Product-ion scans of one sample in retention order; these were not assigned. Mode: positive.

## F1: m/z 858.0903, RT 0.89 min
237.0704 : 999
238.0734 : 125
239.0683 : 55
622.0305 : 292

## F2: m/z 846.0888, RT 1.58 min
208.0431 : 106
225.0698 : 78
622.0283 : 999
623.0303 : 123

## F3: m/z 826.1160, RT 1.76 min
188.0710 : 350
189.0755 : 40
205.0979 : 142
622.0281 : 999
623.0312 : 163

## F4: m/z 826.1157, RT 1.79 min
188.0708 : 319
189.0746 : 61
205.0972 : 134
622.0273 : 999
623.0313 : 129

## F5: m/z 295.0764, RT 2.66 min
166.0341 : 51
193.0431 : 215
233.0424 : 45
234.0555 : 42
235.0536 : 999
236.0572 : 155

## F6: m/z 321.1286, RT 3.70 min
95.0605 : 395
135.0916 : 45
210.1864 : 101
259.2170 : 83
275.2129 : 606
276.2160 : 89
286.2286 : 141
287.2135 : 362
288.2160 : 68
293.2233 : 999
294.2267 : 156
304.2391 : 295
305.2234 : 625
306.2264 : 102

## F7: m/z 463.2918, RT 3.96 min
116.0718 : 87
275.2119 : 183
284.2090 : 57
285.1977 : 103
286.2060 : 57
302.2233 : 293
320.2367 : 440
348.2292 : 79
349.2324 : 88
390.2735 : 114
417.2899 : 361
418.2875 : 233
419.3047 : 71
463.2928 : 999

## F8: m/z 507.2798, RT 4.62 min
144.0808 : 999
145.0847 : 189
220.0424 : 78
234.0598 : 100
235.0533 : 421
236.0546 : 50
257.2025 : 564
258.2073 : 142
330.1559 : 105
347.1806 : 387
348.1807 : 99
445.2940 : 105
462.3183 : 84
507.2796 : 224

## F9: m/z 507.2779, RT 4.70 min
144.0813 : 999
145.0839 : 125
232.0374 : 47
233.0389 : 56
234.0563 : 61
235.0538 : 458
249.0714 : 66
257.2010 : 553
258.2066 : 56
318.1512 : 42
330.1526 : 77
347.1800 : 318
348.1844 : 87
507.2810 : 200

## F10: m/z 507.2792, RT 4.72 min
144.0810 : 999
145.0840 : 118
220.0441 : 49
232.0438 : 66
234.0565 : 77
235.0542 : 395
236.0579 : 72
249.0692 : 64
257.2016 : 476
258.2054 : 111
330.1543 : 114
347.1805 : 290
348.1823 : 62
507.2766 : 139

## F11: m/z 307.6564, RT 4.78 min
117.0688 : 78
143.0735 : 87
144.0811 : 999
145.0846 : 88
284.1178 : 139
285.1211 : 50
301.1457 : 114

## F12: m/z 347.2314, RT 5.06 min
121.0629 : 56
144.0804 : 109
347.2314 : 999

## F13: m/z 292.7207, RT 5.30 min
95.0620 : 128
112.0876 : 47
121.0658 : 52
143.0725 : 73
144.0810 : 999
145.0843 : 74
163.0694 : 52

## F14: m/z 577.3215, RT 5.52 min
144.0813 : 872
145.0840 : 115
158.0975 : 43
161.1050 : 56
220.0378 : 49
225.0713 : 78
400.1919 : 55
417.2207 : 200
418.2285 : 55
515.2770 : 40
543.2672 : 172
544.2721 : 36
560.3008 : 91
577.3221 : 999

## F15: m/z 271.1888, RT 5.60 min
83.0596 : 85
88.0761 : 119
93.0705 : 57
95.0637 : 60
101.0600 : 60
110.0708 : 138
143.0809 : 47
156.0779 : 80
256.2627 : 95
271.1896 : 999

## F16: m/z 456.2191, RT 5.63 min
144.0811 : 753
145.0848 : 87
184.0876 : 59
196.0874 : 999
197.0911 : 144
313.1461 : 896
314.1493 : 223
339.1616 : 258
340.1624 : 69
456.2194 : 583

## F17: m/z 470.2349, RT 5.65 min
144.0811 : 999
145.0836 : 87
184.0878 : 783
185.0904 : 110
210.1037 : 54
327.1262 : 111
327.1603 : 573
328.1650 : 149
470.2310 : 241

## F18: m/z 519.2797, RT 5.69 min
128.1451 : 100
144.0813 : 481
145.0833 : 51
205.0456 : 42
233.0380 : 133
247.0546 : 965
248.0570 : 123
249.0700 : 999
250.0727 : 135
257.2006 : 107
263.0857 : 180
264.0901 : 69
271.2177 : 262
361.1936 : 50

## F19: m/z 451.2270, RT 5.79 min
144.0803 : 96
149.0049 : 128
180.0488 : 43
208.0430 : 999
209.0468 : 167
210.0422 : 75
223.0546 : 50
225.0678 : 213
345.2883 : 42
433.2132 : 60
451.2289 : 58

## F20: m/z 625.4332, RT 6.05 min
393.9683 : 42
475.9898 : 40
477.9848 : 53
540.0073 : 101
558.0217 : 47
622.0294 : 999
623.0331 : 275
625.4336 : 257

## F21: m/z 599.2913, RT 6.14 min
144.0811 : 223
210.1032 : 211
339.1621 : 219
340.1628 : 54
456.2190 : 965
457.2211 : 332
458.2233 : 62
482.2311 : 117
483.2366 : 64
599.2918 : 999

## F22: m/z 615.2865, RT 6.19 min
95.0866 : 77
137.0589 : 78
144.0455 : 277
144.0803 : 999
254.1945 : 107
302.1714 : 74
312.1149 : 95
352.2500 : 148
364.2609 : 81
512.3457 : 200
612.2908 : 83
612.4404 : 84
613.4411 : 89
615.2869 : 446

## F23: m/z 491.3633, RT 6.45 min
144.0810 : 999
145.0842 : 113
348.2904 : 748
349.2938 : 183
491.3609 : 54

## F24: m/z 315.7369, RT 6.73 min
103.0531 : 42
121.0648 : 374
143.0724 : 41
144.0809 : 999
145.0847 : 118
225.0442 : 57

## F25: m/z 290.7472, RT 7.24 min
88.1133 : 113
117.0679 : 52
132.0808 : 43
143.0726 : 48
144.0809 : 999
145.0833 : 138
156.1371 : 49
168.0818 : 43
180.1754 : 42

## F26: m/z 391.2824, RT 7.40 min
97.0670 : 45
132.0797 : 36
144.0805 : 92
235.0535 : 40
305.1711 : 31
376.3572 : 118
391.2831 : 999

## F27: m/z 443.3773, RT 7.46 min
144.0807 : 150
350.3057 : 103
390.3731 : 999
391.3796 : 252
392.3832 : 54
407.3990 : 507
408.4047 : 153

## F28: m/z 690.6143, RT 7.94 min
144.0814 : 16
284.2234 : 36
298.2362 : 23
308.2345 : 42
372.3211 : 14
376.3581 : 282
377.3610 : 84
378.3705 : 12
447.4393 : 19
480.3381 : 17
672.6028 : 17
673.5938 : 21
674.5972 : 15
690.6149 : 999

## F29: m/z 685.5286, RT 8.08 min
281.2593 : 835
282.2446 : 381
283.2472 : 80
299.2693 : 999
300.2747 : 164
403.3695 : 420
404.3674 : 175
421.3801 : 253
422.3864 : 95
440.3289 : 114
457.3564 : 431
458.3589 : 125
459.3548 : 162
685.5272 : 190

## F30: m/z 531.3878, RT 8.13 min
137.0573 : 5
144.0811 : 17
188.0712 : 5
393.2552 : 12
419.2654 : 6
531.3875 : 999

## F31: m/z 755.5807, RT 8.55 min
373.2724 : 225
374.2757 : 54
405.2983 : 999
406.3021 : 232

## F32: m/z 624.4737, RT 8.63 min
88.1138 : 46
144.0810 : 410
187.0874 : 67
392.3886 : 133
393.3952 : 44
393.9677 : 42
537.3784 : 41
540.0051 : 120
622.0295 : 999
624.4775 : 107

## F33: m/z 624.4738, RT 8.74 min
144.0816 : 863
145.0839 : 71
187.0865 : 71
333.2792 : 92
338.3068 : 52
350.3062 : 46
393.2926 : 94
477.9894 : 63
480.3948 : 63
537.3694 : 173
540.0059 : 134
558.0211 : 53
622.0298 : 999
624.4736 : 321

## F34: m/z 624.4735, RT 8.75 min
144.0810 : 999
145.0852 : 88
187.0857 : 74
333.2779 : 60
350.3048 : 50
393.2949 : 120
477.9930 : 82
480.3984 : 59
519.3595 : 49
537.3690 : 160
538.3767 : 59
540.0043 : 129
622.0287 : 998
624.4726 : 296

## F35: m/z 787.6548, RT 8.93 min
123.0406 : 197
144.0824 : 212
181.0840 : 229
209.0821 : 254
237.1070 : 185
295.1536 : 139
333.2780 : 153
363.1776 : 192
365.1915 : 138
367.1696 : 462
369.1916 : 266
378.3742 : 999
379.3775 : 209
444.3784 : 480

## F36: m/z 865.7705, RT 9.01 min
137.0598 : 52
426.3485 : 199
427.3507 : 65
444.3796 : 999
445.3843 : 267
462.3227 : 48
476.3533 : 45
830.6158 : 45

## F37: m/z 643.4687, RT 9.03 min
123.0430 : 118
143.0714 : 110
144.0807 : 999
161.1084 : 152
193.0817 : 124
197.0774 : 157
209.0801 : 118
255.1199 : 106
315.2659 : 158
333.2792 : 157
371.2697 : 144
376.3546 : 104
473.3364 : 108
641.3242 : 123

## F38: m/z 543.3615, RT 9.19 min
149.0051 : 46
208.0429 : 999
209.0461 : 132
225.0697 : 990
226.0725 : 139
227.0667 : 46
543.3615 : 44

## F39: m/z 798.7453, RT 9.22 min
374.3422 : 137
376.3574 : 116
780.7337 : 999
781.7375 : 559
782.7402 : 151
798.7455 : 92

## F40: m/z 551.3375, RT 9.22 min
144.0822 : 50
513.3480 : 73
515.3616 : 999
516.3646 : 331
517.3665 : 56
551.3387 : 108

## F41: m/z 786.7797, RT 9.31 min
181.0834 : 33
298.2750 : 68
351.1783 : 52
353.1599 : 52
355.1409 : 26
355.1729 : 24
378.3737 : 282
379.3746 : 43
392.3900 : 25
442.3680 : 24
456.3430 : 56
478.3217 : 25
769.7581 : 29
786.7814 : 999

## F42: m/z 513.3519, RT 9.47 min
109.1013 : 41
144.0808 : 433
145.0839 : 58
178.0326 : 993
179.0353 : 92
180.0260 : 41
195.0591 : 999
196.0615 : 131
197.0541 : 55

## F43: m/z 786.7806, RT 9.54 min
144.0806 : 14
181.0850 : 13
197.0812 : 17
237.1112 : 13
329.1581 : 42
378.3732 : 283
379.3768 : 77
392.3892 : 21
442.3642 : 13
449.4485 : 24
466.4713 : 14
769.7493 : 42
770.7501 : 22
786.7820 : 999

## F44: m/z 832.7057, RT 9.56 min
372.3253 : 51
376.3582 : 342
377.3630 : 101
390.3376 : 126
391.3410 : 33
426.3137 : 98
778.7193 : 236
779.7215 : 145
796.7299 : 403
797.7327 : 224
798.7349 : 63
814.6924 : 37
830.6934 : 36
832.7054 : 999

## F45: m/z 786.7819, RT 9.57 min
378.3744 : 269
379.3775 : 71
392.3911 : 34
420.3839 : 16
449.4450 : 17
466.4783 : 14
769.7582 : 33
770.7696 : 16
786.7824 : 999

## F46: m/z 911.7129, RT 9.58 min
88.1125 : 205
240.1969 : 90
308.2958 : 76
310.2753 : 121
315.2691 : 51
333.2801 : 184
334.2833 : 42
402.3743 : 654
403.3776 : 180
420.3849 : 999
421.3881 : 285
456.3616 : 167
457.3648 : 44
458.3602 : 50

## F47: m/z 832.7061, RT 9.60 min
372.3264 : 40
376.3589 : 305
377.3610 : 84
390.3386 : 102
426.3150 : 101
428.3124 : 35
778.7171 : 202
779.7222 : 119
780.7291 : 35
796.7289 : 386
797.7332 : 199
798.7334 : 64
814.6934 : 31
832.7057 : 999

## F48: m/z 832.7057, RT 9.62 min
372.3269 : 45
376.3583 : 359
377.3619 : 96
390.3391 : 104
426.3146 : 99
428.3134 : 33
778.7185 : 241
779.7206 : 153
780.7238 : 40
796.7283 : 403
797.7315 : 216
798.7368 : 59
814.6977 : 28
832.7052 : 999

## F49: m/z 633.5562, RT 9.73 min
123.0419 : 214
144.0805 : 389
280.2269 : 173
298.2375 : 999
299.2426 : 272
315.2651 : 388
329.1571 : 178
373.2766 : 159
390.3733 : 829
391.3753 : 190
407.3993 : 149
501.3783 : 169
631.4879 : 240
633.5575 : 138

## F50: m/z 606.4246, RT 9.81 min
121.0649 : 999
122.0674 : 102
138.0913 : 575
333.2801 : 191
358.2743 : 75
374.2302 : 141
444.3091 : 108
452.3502 : 149
470.3257 : 497
470.3595 : 336
471.3305 : 160
471.3650 : 120
570.4127 : 336
571.4156 : 104

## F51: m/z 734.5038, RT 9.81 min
121.0649 : 456
138.0911 : 544
333.2799 : 121
348.2161 : 354
348.2538 : 999
349.2581 : 193
374.2301 : 109
452.3530 : 124
470.3257 : 324
470.3611 : 290
471.3299 : 121
572.3898 : 133
698.4966 : 385
699.4999 : 180

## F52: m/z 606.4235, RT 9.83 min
121.0648 : 711
138.0913 : 350
333.2800 : 129
373.2722 : 107
374.2319 : 240
444.3070 : 166
452.3147 : 82
452.3520 : 105
470.3242 : 999
471.3289 : 241
472.3395 : 198
570.4135 : 634
571.4171 : 224
572.4283 : 146

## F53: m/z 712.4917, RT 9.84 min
116.0705 : 798
118.0874 : 86
123.0415 : 50
280.2283 : 133
282.2422 : 54
315.2692 : 56
326.2325 : 999
327.2359 : 147
328.2439 : 76
333.2780 : 142
430.3277 : 205
431.3344 : 45
448.3428 : 121
484.3199 : 55

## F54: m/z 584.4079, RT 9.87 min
116.0705 : 999
117.0732 : 57
315.2694 : 64
333.2793 : 180
334.2810 : 49
430.3304 : 94
431.3354 : 43
448.3413 : 91
582.4033 : 114
582.9056 : 45

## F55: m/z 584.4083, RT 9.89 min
116.0709 : 999
117.0745 : 59
315.2676 : 68
333.2786 : 180
430.3310 : 123
448.3427 : 106
449.3436 : 41
582.4047 : 258
582.9073 : 185

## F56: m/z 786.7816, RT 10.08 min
123.0415 : 32
193.0850 : 21
209.0785 : 21
267.1210 : 22
298.2767 : 34
378.3741 : 254
379.3783 : 67
392.3944 : 19
448.4657 : 26
449.4524 : 23
466.4684 : 22
769.7565 : 65
770.7620 : 32
786.7807 : 999

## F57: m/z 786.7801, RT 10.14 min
123.0409 : 22
137.0587 : 18
193.0828 : 17
195.1022 : 22
221.1159 : 19
378.3735 : 262
379.3752 : 81
448.4640 : 30
449.4507 : 27
466.4704 : 24
769.7548 : 64
770.7594 : 44
783.7256 : 26
786.7790 : 999

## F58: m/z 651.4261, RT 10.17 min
419.2666 : 310
420.2719 : 83
489.3460 : 252
490.3493 : 75
515.3611 : 999
516.3648 : 355
517.3691 : 47
615.4494 : 755
616.4528 : 326
617.4537 : 78
649.4485 : 199
651.4260 : 210

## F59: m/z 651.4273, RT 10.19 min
138.0932 : 78
237.1108 : 80
419.2665 : 128
470.3230 : 87
489.3430 : 251
515.3621 : 999
516.3651 : 306
528.4396 : 70
615.4499 : 884
615.5513 : 113
616.4518 : 364
617.4614 : 98
649.4481 : 700
651.4279 : 333

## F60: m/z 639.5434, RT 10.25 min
237.1075 : 25
251.1632 : 22
265.1050 : 21
283.2693 : 35
320.2520 : 34
373.2733 : 29
428.3896 : 26
636.4639 : 32
637.4715 : 22
639.5453 : 999

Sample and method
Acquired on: maXis
Preparation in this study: Fatty acids chemically coupled to amines; crude mixtures analysed by LC-MS/MS on a Bruker maXis Q-ToF in positive mode, Kinetex polar C18 column, water/acetonitrile with 0.1% formic acid gradient.
Method: LC-MS/MS positive mode, maXis Q-ToF
Run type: standard
Material: synthetic N-acyl amide mixture from C22:2 fatty acid
Data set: Synthetic mixtures of acyl amides
Tags: acyl amides, lipid
